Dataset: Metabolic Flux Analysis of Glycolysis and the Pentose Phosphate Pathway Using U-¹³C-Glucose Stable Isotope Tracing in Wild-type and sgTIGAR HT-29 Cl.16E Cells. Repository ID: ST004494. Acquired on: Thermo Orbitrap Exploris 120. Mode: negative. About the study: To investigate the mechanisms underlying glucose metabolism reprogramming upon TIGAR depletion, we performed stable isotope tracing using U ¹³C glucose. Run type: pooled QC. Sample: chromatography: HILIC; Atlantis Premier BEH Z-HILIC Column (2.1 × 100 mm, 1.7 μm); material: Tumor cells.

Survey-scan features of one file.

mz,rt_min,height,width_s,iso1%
537.364,0.43,2.3e5,3,-
735.500,0.43,2.1e5,3,-
845.532,0.43,1.3e5,4,-
807.548,0.43,1.2e5,3,-
513.321,0.43,1.0e5,4,-
413.209,0.44,2.1e5,4,-
779.558,0.44,1.9e5,3,-
875.538,0.44,1.7e5,5,-
738.453,0.44,1.4e5,3,-
636.388,0.44,1.3e5,6,-
745.554,0.44,1.2e5,4,-
737.437,0.44,9.2e4,4,-
765.503,0.45,2.0e5,3,-
634.408,0.45,2.0e5,4,-
954.566,0.45,1.7e5,3,-
816.473,0.45,1.7e5,6,-
980.578,0.45,1.4e5,6,76
691.430,0.46,1.8e5,3,-
756.467,0.46,1.7e5,3,-
666.434,0.46,9.4e4,5,-
663.400,0.46,8.1e4,3,-
656.356,0.46,2.7e5,4,40
498.355,0.46,1.2e5,5,-
711.420,0.46,1.0e5,3,-
690.360,0.47,2.2e5,4,-
628.325,0.47,2.0e5,5,-
901.552,0.47,2.0e5,3,-
611.331,0.47,1.6e5,4,-
606.375,0.47,1.4e5,8,-
685.529,0.47,9.8e4,4,-
878.511,0.47,8.4e4,2,-
547.261,0.47,7.5e4,4,-
532.360,0.47,6.2e4,3,-
719.534,0.47,5.8e4,3,-
460.289,0.48,8.9e4,3,-
747.565,0.49,1.5e5,4,-
565.325,0.49,1.2e5,3,-
652.383,0.49,9.0e4,4,-
557.300,0.49,8.9e4,4,-
472.218,0.49,7.9e4,3,-
594.341,0.49,2.1e5,4,-
469.364,0.49,1.6e5,4,-
731.535,0.49,1.6e5,7,-
583.299,0.49,1.2e5,3,-
607.343,0.49,1.1e5,5,-
594.413,0.49,9.3e4,5,-
584.307,0.49,8.4e4,2,-
585.315,0.49,8.1e4,3,-
623.415,0.50,2.3e5,4,50
520.304,0.50,1.6e5,6,-
418.309,0.50,1.2e5,4,-
662.329,0.50,1.1e5,4,-
604.326,0.50,1.1e5,4,-
509.308,0.50,8.9e4,5,-
520.377,0.50,5.7e4,3,-
563.310,0.51,1.7e5,5,-
636.290,0.51,1.7e5,4,-
482.295,0.51,1.3e5,3,-
634.276,0.52,2.6e5,4,40
637.250,0.52,2.2e5,4,-
588.291,0.52,2.1e5,5,31
611.235,0.52,1.9e5,4,-
650.476,0.52,1.6e5,4,-
564.368,0.52,1.5e5,5,-
867.539,0.52,1.3e5,4,-
624.460,0.52,1.2e5,4,-
490.330,0.52,1.1e5,6,-
832.510,0.53,2.6e5,3,-
608.260,0.53,2.5e5,3,-
591.266,0.53,2.2e5,3,-
752.472,0.53,2.1e5,3,59
609.261,0.53,1.6e5,5,-
917.537,0.53,9.2e4,3,-
412.138,0.53,8.7e4,3,-
652.491,0.53,7.5e4,3,-
596.430,0.53,7.2e4,4,-
855.501,0.54,2.4e5,3,65
608.392,0.54,2.3e5,4,38
911.562,0.54,2.2e5,3,46
772.510,0.54,2.1e5,2,-
565.362,0.54,2.1e5,3,-
831.501,0.54,2.0e5,3,-
756.480,0.54,1.9e5,2,-
843.539,0.54,1.9e5,3,-
494.361,0.54,1.7e5,5,-
869.555,0.54,1.7e5,3,-
664.381,0.54,1.7e5,3,-
774.527,0.54,1.3e5,3,-
563.235,0.54,1.3e5,3,-
847.533,0.54,1.2e5,3,-
517.254,0.54,1.1e5,3,-
899.528,0.54,8.8e4,3,-
594.376,0.54,7.9e4,4,-
793.487,0.54,5.5e4,3,-
730.466,0.55,2.4e5,3,36
409.236,0.55,2.3e5,2,-
483.273,0.55,2.2e5,2,-
634.333,0.55,2.2e5,3,59
724.440,0.55,2.0e5,3,-
571.402,0.55,1.9e5,2,-
523.352,0.55,1.9e5,2,-
704.450,0.55,1.7e5,1,-
573.410,0.55,1.7e5,2,-
576.331,0.55,1.6e5,2,-
622.371,0.55,1.5e5,7,-
568.326,0.55,1.5e5,6,-
560.261,0.55,1.4e5,3,-
1019.612,0.55,1.4e5,1,-
698.424,0.55,1.4e5,3,-
915.521,0.55,1.3e5,2,-
543.341,0.55,1.1e5,3,-
741.425,0.55,1.1e5,2,-
902.546,0.55,1.0e5,3,-
556.319,0.55,1.0e5,3,-
718.350,0.55,9.9e4,2,-
518.286,0.55,9.8e4,4,-
712.477,0.55,9.4e4,3,-
546.317,0.55,8.9e4,4,-
742.385,0.55,7.8e4,2,-
648.386,0.55,7.3e4,3,-
511.349,0.55,7.2e4,2,-
663.405,0.55,6.9e4,3,-
690.434,0.55,2.6e5,3,-
650.368,0.55,2.4e5,2,-
716.370,0.55,2.2e5,3,-
692.450,0.55,2.1e5,2,-
560.296,0.55,2.0e5,3,-
407.220,0.55,1.7e5,2,-
685.364,0.55,1.6e5,2,-
596.356,0.55,1.4e5,8,-
492.309,0.55,1.3e5,3,-
549.367,0.55,1.2e5,2,-
494.325,0.55,1.1e5,3,-
606.280,0.55,1.1e5,3,-
781.418,0.55,1.1e5,3,-
671.385,0.55,1.0e5,2,-
563.271,0.55,9.6e4,3,-
637.383,0.55,8.4e4,3,-
744.367,0.55,8.1e4,4,-
510.319,0.55,6.3e4,3,-
415.094,0.56,2.5e5,2,-
625.344,0.56,2.2e5,2,-
749.418,0.56,2.0e5,4,37
675.371,0.56,1.5e5,2,-
650.439,0.56,1.5e5,2,-
714.356,0.56,1.4e5,2,-
585.255,0.56,1.2e5,2,-
491.239,0.56,9.6e4,4,-
408.223,0.56,9.1e4,2,-
688.340,0.56,8.2e4,2,-
723.403,0.57,8.7e4,4,-
643.354,0.57,8.3e4,5,-
642.299,0.57,4.0e4,5,-
546.282,0.57,3.4e4,9,-
544.266,0.58,6.4e4,5,-
488.078,0.58,4.7e4,5,-
825.582,0.58,4.4e4,4,-
749.530,0.58,4.3e4,9,-
461.033,0.58,3.2e4,7,-
532.300,0.58,3.1e4,6,-
774.562,0.59,5.5e4,8,-
793.574,0.60,6.1e4,6,-
443.171,0.60,5.0e4,8,-
926.609,0.60,4.3e4,8,-
686.367,0.60,4.2e4,4,-
848.581,0.60,3.9e4,8,-
642.092,0.60,5.6e4,39,-
632.358,0.60,3.8e4,3,-
832.602,0.60,3.0e4,6,-
744.555,0.60,2.9e4,6,-
900.592,0.61,4.5e4,9,46
478.974,0.63,4.7e4,28,-
828.610,0.63,3.9e4,7,-
792.529,0.63,3.5e4,10,-
824.580,0.64,3.9e4,8,-
448.307,0.71,6.4e4,16,-
456.037,0.82,7.2e4,13,-
607.982,1.06,3.6e4,11,26
523.004,1.07,5.6e4,11,28
458.037,1.07,4.3e4,10,-
517.967,1.07,3.3e4,11,-
542.011,1.08,5.9e4,11,-
621.040,1.08,3.2e4,11,-
460.008,1.09,1.2e5,10,-
391.005,1.09,9.8e4,10,-
581.087,1.09,4.5e4,5,33
411.007,1.09,4.4e4,10,26
473.008,1.09,4.1e4,10,26
459.981,1.09,3.0e4,6,-
666.064,1.09,3.0e4,6,35
603.068,1.09,2.8e4,6,-
559.105,1.10,3.7e4,5,28
454.001,1.10,3.3e4,10,-
457.034,1.11,1.9e5,10,-
729.088,1.11,6.2e4,8,45
544.986,1.11,6.0e4,11,-
432.989,1.11,4.5e4,11,23
461.012,1.11,3.1e4,9,-
475.982,1.11,3.0e4,10,-
539.037,1.12,6.1e4,10,27
621.305,1.33,3.3e4,48,-
629.244,1.34,2.9e4,37,-
599.320,1.37,1.5e5,64,-
432.025,1.39,4.5e4,5,-
429.050,1.40,7.1e4,5,19
496.269,1.43,4.5e4,38,-
679.308,1.43,3.5e4,41,-
410.987,1.54,3.8e4,26,-
398.924,1.57,4.2e4,1,-
629.812,1.57,5.3e4,2,-
714.790,1.57,5.0e4,2,-
730.764,1.57,4.9e4,1,-
544.835,1.57,4.7e4,2,-
815.742,1.57,4.6e4,1,-
645.787,1.57,4.4e4,1,-
799.768,1.57,4.2e4,1,-
560.809,1.57,3.3e4,1,-
494.253,1.58,1.3e5,42,27
569.273,1.58,1.1e5,32,35
571.289,1.58,1.1e5,26,28
641.043,1.58,3.0e4,3,-
663.035,1.59,1.8e5,4,15
1018.919,1.59,1.6e5,4,19
933.941,1.59,1.5e5,4,17
848.964,1.59,1.3e5,4,-
977.200,1.59,1.1e5,4,51
518.824,1.59,9.2e4,4,-
959.685,1.59,7.0e4,3,-
807.246,1.59,6.8e4,4,45
878.831,1.59,6.5e4,3,-
919.750,1.59,5.9e4,3,-
682.281,1.59,5.1e4,4,-
885.248,1.59,4.7e4,3,-
767.259,1.59,4.2e4,4,-
751.765,1.59,4.1e4,3,-
456.839,1.59,4.0e4,4,-
605.800,1.59,3.9e4,3,-
980.955,1.59,3.8e4,4,-
810.999,1.59,3.7e4,4,-
726.021,1.59,3.4e4,4,-
945.710,1.59,3.3e4,4,-
894.805,1.59,3.2e4,4,-
1048.784,1.59,3.1e4,3,-
722.268,1.59,3.0e4,4,-
749.727,1.59,3.0e4,4,-
823.220,1.59,3.0e4,4,-
949.915,1.59,3.0e4,4,-
903.707,1.59,2.9e4,3,-
688.779,1.60,2.7e5,4,4
858.733,1.60,2.7e5,3,6
1012.715,1.60,2.1e5,3,12
603.801,1.60,1.7e5,3,-
996.741,1.60,1.6e5,3,7
892.223,1.60,1.0e5,4,57
874.708,1.60,8.2e4,4,-
789.730,1.60,7.7e4,4,-
650.814,1.60,7.2e4,3,-
993.174,1.60,6.9e4,4,36
704.752,1.60,6.3e4,3,-
433.846,1.60,6.0e4,4,-
735.791,1.60,5.7e4,3,-
970.225,1.60,5.1e4,3,-
793.853,1.60,5.0e4,4,-
565.837,1.60,4.9e4,3,-
834.772,1.60,4.7e4,3,-
1032.812,1.60,4.0e4,4,-
834.705,1.60,3.6e4,4,-
619.775,1.60,3.3e4,4,-
895.975,1.60,3.3e4,4,-
419.871,1.60,3.2e4,4,-
792.283,1.60,3.2e4,3,-
935.724,1.60,3.2e4,3,-
852.236,1.60,2.9e4,4,48
1028.689,1.60,1.3e5,4,9
763.986,1.60,8.7e4,4,13
862.856,1.60,6.3e4,4,-
480.859,1.60,5.8e4,4,-
963.808,1.60,5.8e4,3,-
908.197,1.60,4.9e4,4,47
777.880,1.60,4.8e4,4,-
403.903,1.60,4.6e4,4,-
877.262,1.60,4.5e4,3,32
1044.663,1.60,4.3e4,4,-
962.239,1.60,4.3e4,3,-
578.058,1.60,4.2e4,4,29
666.787,1.60,4.0e4,3,-
905.744,1.60,3.8e4,3,-
820.768,1.60,3.7e4,4,-
1034.891,1.60,3.6e4,4,-
626.793,1.60,3.2e4,4,-
557.309,1.60,3.0e4,5,-
876.707,1.60,2.9e4,3,-
943.711,1.61,1.6e5,4,12
833.992,1.61,6.8e4,4,74
844.761,1.61,6.2e4,4,-
562.083,1.61,5.4e4,4,-
947.834,1.61,5.3e4,3,-
543.839,1.61,3.5e4,4,-
836.742,1.61,3.4e4,3,-
679.010,1.61,3.3e4,4,-
1020.918,1.61,3.3e4,3,-
459.857,1.63,4.7e4,2,-
714.790,1.63,4.0e4,2,-
730.764,1.63,3.3e4,3,-
568.879,1.63,2.8e4,2,-
398.924,1.63,3.2e4,2,-
427.054,1.64,3.1e4,5,32
400.035,1.68,1.1e5,5,17
399.076,1.68,4.1e4,5,15
481.079,1.70,4.2e4,5,18
413.962,1.81,3.0e4,16,-
677.089,2.00,2.9e4,5,22
513.085,2.01,4.5e4,4,22
595.087,2.01,4.6e4,4,22
431.081,2.01,3.4e4,4,17
447.035,2.09,5.1e4,14,28
551.033,2.10,4.7e4,17,-
390.001,2.10,3.4e4,25,-
469.029,2.11,5.9e4,17,-
463.012,2.11,4.9e4,13,-
480.985,2.11,3.8e4,13,-
574.994,2.11,3.3e4,25,15
410.987,2.11,6.5e4,26,-
481.982,2.11,3.3e4,14,-
552.092,2.15,4.3e4,2,47
568.069,2.15,4.1e4,2,27
574.086,2.16,7.4e4,2,-
656.088,2.16,3.7e4,3,33
739.155,2.16,3.2e4,3,55
577.061,2.16,3.2e4,2,-
682.119,2.17,6.9e4,7,-
657.150,2.17,5.8e4,8,-
673.126,2.17,4.9e4,8,-
860.187,2.17,4.0e4,6,59
609.097,2.17,3.9e4,7,-
691.102,2.17,3.6e4,8,-
692.103,2.17,3.3e4,8,-
676.101,2.17,2.9e4,6,-
575.147,2.18,7.4e4,6,45
796.160,2.18,4.2e4,6,-
797.160,2.18,4.0e4,6,74
778.184,2.18,7.5e4,5,50
762.208,2.18,7.5e4,6,59
719.176,2.18,5.9e4,5,-
760.158,2.18,5.5e4,5,-
867.209,2.18,4.2e4,5,-
742.192,2.18,4.1e4,6,43
473.128,2.18,3.9e4,6,-
863.223,2.18,3.5e4,4,65
984.220,2.18,3.2e4,5,68
401.204,2.18,3.0e4,3,-
845.214,2.18,2.9e4,5,-
411.141,2.19,2.3e5,5,36
446.089,2.19,1.9e5,5,38
705.174,2.19,1.7e5,4,36
427.118,2.19,1.6e5,5,28
493.144,2.19,1.4e5,6,-
445.091,2.19,1.3e5,5,-
696.181,2.19,1.1e5,5,43
632.152,2.19,9.9e4,4,-
971.262,2.19,9.4e4,5,45
801.239,2.19,9.3e4,4,51
531.112,2.19,8.9e4,6,-
883.241,2.19,8.8e4,4,58
819.213,2.19,8.6e4,4,-
892.233,2.19,8.3e4,4,49
721.147,2.19,7.1e4,4,40
714.155,2.19,7.0e4,5,-
391.125,2.19,6.6e4,5,23
715.156,2.19,6.1e4,5,73
965.244,2.19,5.8e4,5,47
902.218,2.19,5.8e4,5,-
573.097,2.19,5.6e4,6,-
987.242,2.19,5.4e4,5,-
803.151,2.19,5.4e4,5,-
949.269,2.19,5.2e4,5,60
1007.276,2.19,5.1e4,4,89
1006.274,2.19,4.5e4,4,-
603.091,2.19,4.1e4,5,-
449.064,2.19,4.1e4,4,-
683.178,2.19,4.0e4,4,48
496.118,2.19,3.6e4,5,40
594.160,2.19,3.6e4,4,31
694.130,2.19,3.5e4,4,-
409.091,2.19,3.4e4,5,-
576.071,2.19,3.2e4,5,-
990.212,2.19,3.1e4,4,49
630.152,2.19,3.0e4,3,-
636.171,2.20,2.3e5,4,32
889.260,2.20,2.2e5,4,47
551.148,2.20,2.0e5,4,55
550.149,2.20,2.0e5,4,-
598.202,2.20,1.8e5,4,47
823.232,2.20,1.7e5,4,49
994.318,2.20,1.4e5,4,56
741.228,2.20,1.4e5,3,37
516.198,2.20,1.3e5,4,38
554.168,2.20,1.2e5,4,32
785.262,2.20,1.2e5,4,54
633.151,2.20,1.2e5,4,59
